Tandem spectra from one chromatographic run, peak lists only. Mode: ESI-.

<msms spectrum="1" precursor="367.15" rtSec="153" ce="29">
<mz>192.88 191.89 190.85</mz>
<i>6 4 100</i>
</msms>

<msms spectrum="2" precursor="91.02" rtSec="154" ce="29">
<mz>90.69 76.89 76.07 61.09</mz>
<i>100 1 1 1</i>
</msms>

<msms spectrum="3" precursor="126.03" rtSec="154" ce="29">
<mz>125.99 125.03</mz>
<i>100 18</i>
</msms>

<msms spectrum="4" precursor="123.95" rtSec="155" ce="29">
<mz>123.92 105.95 104.82 103.77 92.85 91.87 90.95 79.50 61.74 59.81</mz>
<i>100 6 18 8 4 4 3 70 84 3</i>
</msms>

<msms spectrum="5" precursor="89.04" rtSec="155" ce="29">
<mz>88.85 58.97</mz>
<i>100 1</i>
</msms>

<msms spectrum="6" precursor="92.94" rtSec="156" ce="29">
<mz>92.72 92.04</mz>
<i>100 10</i>
</msms>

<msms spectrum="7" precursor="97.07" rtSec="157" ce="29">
<mz>52.64</mz>
<i>100</i>
</msms>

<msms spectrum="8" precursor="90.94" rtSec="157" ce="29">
<mz>90.80 72.90</mz>
<i>100 1</i>
</msms>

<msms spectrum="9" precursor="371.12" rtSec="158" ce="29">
<mz>353.10 250.10 249.05 231.07 120.82</mz>
<i>3 8 100 3 3</i>
</msms>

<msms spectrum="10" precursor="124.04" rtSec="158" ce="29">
<mz>123.97 104.83 103.86 92.85 91.86 79.79 79.11 61.78 61.17</mz>
<i>43 19 7 4 8 74 16 100 4</i>
</msms>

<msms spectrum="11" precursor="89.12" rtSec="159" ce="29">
<mz>88.71 87.79</mz>
<i>100 8</i>
</msms>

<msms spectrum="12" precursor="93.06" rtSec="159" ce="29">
<mz>92.80 72.93 72.09</mz>
<i>100 1 1</i>
</msms>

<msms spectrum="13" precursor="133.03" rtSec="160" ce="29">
<mz>132.83 118.89 114.80 114.03 100.92</mz>
<i>100 1 5 1 1</i>
</msms>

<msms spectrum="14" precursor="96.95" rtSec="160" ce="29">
<mz>96.72 52.68</mz>
<i>100 4</i>
</msms>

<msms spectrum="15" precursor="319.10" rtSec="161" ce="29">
<mz>300.97 275.08 257.04 183.93 182.85 181.91 137.82</mz>
<i>7 8 6 68 8 36 100</i>
</msms>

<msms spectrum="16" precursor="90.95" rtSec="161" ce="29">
<mz>90.74 89.72</mz>
<i>100 9</i>
</msms>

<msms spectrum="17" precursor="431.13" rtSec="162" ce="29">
<mz>323.04 270.09 269.01 221.08 160.91 158.81 142.88</mz>
<i>10 10 100 4 36 4 4</i>
</msms>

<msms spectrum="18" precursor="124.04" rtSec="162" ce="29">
<mz>123.87 105.88 104.87 103.83 92.85 91.95 79.89 79.23 61.70 59.64</mz>
<i>49 4 21 10 5 7 44 33 100 4</i>
</msms>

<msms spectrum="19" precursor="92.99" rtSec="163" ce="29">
<mz>92.75 71.98 60.89 59.95</mz>
<i>100 1 1 1</i>
</msms>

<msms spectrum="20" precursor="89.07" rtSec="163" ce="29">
<mz>88.80 87.79</mz>
<i>100 13</i>
</msms>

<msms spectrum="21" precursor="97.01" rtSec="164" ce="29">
<mz>96.73 52.69</mz>
<i>100 4</i>
</msms>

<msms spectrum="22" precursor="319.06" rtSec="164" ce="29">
<mz>301.13 275.29 257.22 183.98 182.93 181.92 137.90</mz>
<i>8 6 6 74 9 39 100</i>
</msms>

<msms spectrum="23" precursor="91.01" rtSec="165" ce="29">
<mz>90.77 89.00 60.91</mz>
<i>100 1 1</i>
</msms>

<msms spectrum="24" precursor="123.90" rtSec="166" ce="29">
<mz>123.80 105.84 104.81 103.71 92.91 91.89 79.65 61.72 59.77</mz>
<i>53 4 23 6 4 5 93 100 3</i>
</msms>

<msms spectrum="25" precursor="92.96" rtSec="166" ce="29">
<mz>92.69 90.86 72.97</mz>
<i>100 1 1</i>
</msms>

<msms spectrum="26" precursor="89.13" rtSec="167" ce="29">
<mz>88.72 87.79</mz>
<i>100 10</i>
</msms>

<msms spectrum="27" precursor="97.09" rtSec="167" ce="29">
<mz>52.61</mz>
<i>100</i>
</msms>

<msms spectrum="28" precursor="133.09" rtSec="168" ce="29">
<mz>132.85 114.85</mz>
<i>100 5</i>
</msms>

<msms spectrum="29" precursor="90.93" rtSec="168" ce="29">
<mz>90.79 76.91</mz>
<i>100 1</i>
</msms>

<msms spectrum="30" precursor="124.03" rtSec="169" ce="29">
<mz>123.89 104.82 103.99 91.83 79.63 61.69</mz>
<i>46 16 8 4 73 100</i>
</msms>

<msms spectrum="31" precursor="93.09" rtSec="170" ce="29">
<mz>92.74 74.00 73.01 59.89</mz>
<i>100 1 1 1</i>
</msms>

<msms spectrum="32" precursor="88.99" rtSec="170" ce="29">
<mz>88.78 70.94</mz>
<i>100 1</i>
</msms>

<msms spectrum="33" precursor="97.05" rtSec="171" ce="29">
<mz>96.71 52.72</mz>
<i>100 3</i>
</msms>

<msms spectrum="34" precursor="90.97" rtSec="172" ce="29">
<mz>90.75 72.90</mz>
<i>100 1</i>
</msms>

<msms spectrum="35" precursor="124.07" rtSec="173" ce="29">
<mz>123.95 105.95 104.81 103.78 93.87 92.86 91.85 79.61 61.71</mz>
<i>37 5 15 8 3 5 8 80 100</i>
</msms>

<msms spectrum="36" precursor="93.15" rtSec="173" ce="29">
<mz>72.97 61.89 61.09</mz>
<i>100 14 31</i>
</msms>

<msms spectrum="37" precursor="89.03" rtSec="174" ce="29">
<mz>88.79 87.76</mz>
<i>100 14</i>
</msms>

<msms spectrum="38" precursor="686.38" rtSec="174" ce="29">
<mz>655.35 654.35 610.41</mz>
<i>32 100 6</i>
</msms>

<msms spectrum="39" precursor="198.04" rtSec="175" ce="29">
<mz>197.96 180.82</mz>
<i>5 100</i>
</msms>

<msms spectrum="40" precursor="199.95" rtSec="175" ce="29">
<mz>199.93 182.78 181.88 181.22</mz>
<i>3 100 28 3</i>
</msms>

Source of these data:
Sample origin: Nicotiana tabacum
Preparation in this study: Lyophilized leaf (6 mg) extracted in methanol with recovery standards on a MicroLab STAR system; split for LC and GC. LC-MS on Thermo LTQ in positive and negative ion modes.
Sample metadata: strain: White Burley; material: leaf; method: LC-MS negative ion mode, Thermo LTQ
Dataset: M-CMV infected Nicotiana tabacum
